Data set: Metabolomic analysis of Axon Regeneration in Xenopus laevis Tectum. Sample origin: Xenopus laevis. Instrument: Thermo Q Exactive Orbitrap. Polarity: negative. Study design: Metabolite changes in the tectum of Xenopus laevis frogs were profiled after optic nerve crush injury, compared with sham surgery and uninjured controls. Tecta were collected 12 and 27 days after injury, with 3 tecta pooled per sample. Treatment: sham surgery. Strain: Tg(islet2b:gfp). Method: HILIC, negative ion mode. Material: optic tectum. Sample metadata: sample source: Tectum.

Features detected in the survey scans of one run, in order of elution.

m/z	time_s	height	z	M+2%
188.971	698	2.0e4	-	-
180.973	698	1.9e4	-	-
119.034	698	1.9e4	-	-
127.000	698	1.8e4	-	-
208.934	698	1.5e4	-	-
187.861	698	1.4e4	-	-
166.832	698	1.4e4	-	-
190.928	698	1.4e4	-	-
381.161	698	1.3e4	1	34
163.839	698	9.1e3	-	-
189.858	698	7.8e3	-	-
135.970	698	6.8e3	-	-
256.959	698	6.0e3	-	-
102.956	698	5.6e3	-	-
157.870	698	5.4e3	-	-
422.231	698	4.2e3	-	-
178.880	699	5.8e3	-	-
68.994	699	5.7e3	-	-
218.093	700	8.9e4	-	-
82.953	701	1.1e5	-	-
186.103	701	1.7e4	-	-
255.822	701	9.9e3	-	-
206.013	701	7.8e3	-	-
172.083	701	3.8e3	-	-
164.835	702	1.1e5	-	-
257.819	702	1.3e4	-	-
127.000	702	9.1e3	-	-
190.928	702	6.9e3	-	-
162.902	702	6.4e3	1	-
236.096	702	5.9e3	-	-
259.816	702	4.1e3	-	-
80.974	703	9.6e4	-	-
259.050	703	5.7e3	-	-
218.093	704	1.3e5	-	-
193.815	704	2.4e4	-	-
196.811	704	9.1e3	-	-
158.846	705	4.9e4	-	-
174.955	705	3.7e4	-	-
161.842	705	3.7e4	-	-
187.861	705	3.0e4	-	-
208.934	705	2.8e4	-	-
158.990	705	2.6e4	-	-
166.832	705	2.6e4	-	-
180.972	705	2.3e4	-	-
163.839	705	2.1e4	-	-
188.971	705	1.7e4	-	-
119.034	705	1.5e4	-	-
164.927	705	1.5e4	-	-
170.833	705	1.2e4	-	-
198.808	705	1.2e4	-	-
248.961	705	1.2e4	-	-
210.931	705	1.1e4	-	-
135.970	705	9.0e3	-	-
189.931	705	8.5e3	-	-
188.897	705	6.9e3	-	-
129.975	705	5.5e3	-	-
316.948	705	5.1e3	-	-
178.942	705	5.1e3	-	-
231.071	705	4.9e3	-	-
123.901	705	4.5e3	-	-
135.075	705	4.5e3	-	-
258.916	705	4.1e3	-	-
140.985	705	4.1e3	-	-
190.894	706	4.4e3	-	-
200.119	707	1.9e4	-	-
107.993	708	8.8e3	-	-
156.056	708	3.9e3	-	-
196.811	712	8.1e3	-	-
164.899	712	4.3e3	-	-
173.084	713	1.2e4	-	-
93.007	713	8.2e3	-	-
172.084	713	4.4e3	-	-
82.953	714	1.4e5	-	-
212.979	714	1.8e4	-	-
248.973	714	1.1e4	-	-
198.808	714	1.1e4	-	-
107.993	714	9.4e3	-	-
172.083	714	6.7e3	-	-
157.872	714	6.4e3	-	-
594.323	714	4.6e3	-	-
80.974	715	1.2e5	-	-
84.950	715	4.7e4	-	-
158.990	716	3.2e4	-	-
68.994	717	1.0e4	-	-
186.103	718	2.6e4	-	-
178.977	718	2.2e4	-	-
153.991	718	4.6e3	-	-
156.056	718	4.1e3	-	-
172.083	719	8.8e3	-	-
172.091	719	8.3e3	-	-
135.970	719	7.3e3	-	-
246.125	719	6.3e3	-	-
201.122	719	4.7e3	-	-
256.920	719	4.7e3	-	-
110.999	719	4.7e3	-	-
105.959	720	1.0e4	-	-
194.988	720	1.0e4	-	-
82.953	721	1.2e5	-	-
107.993	721	1.3e4	-	-
128.932	721	6.0e3	-	-
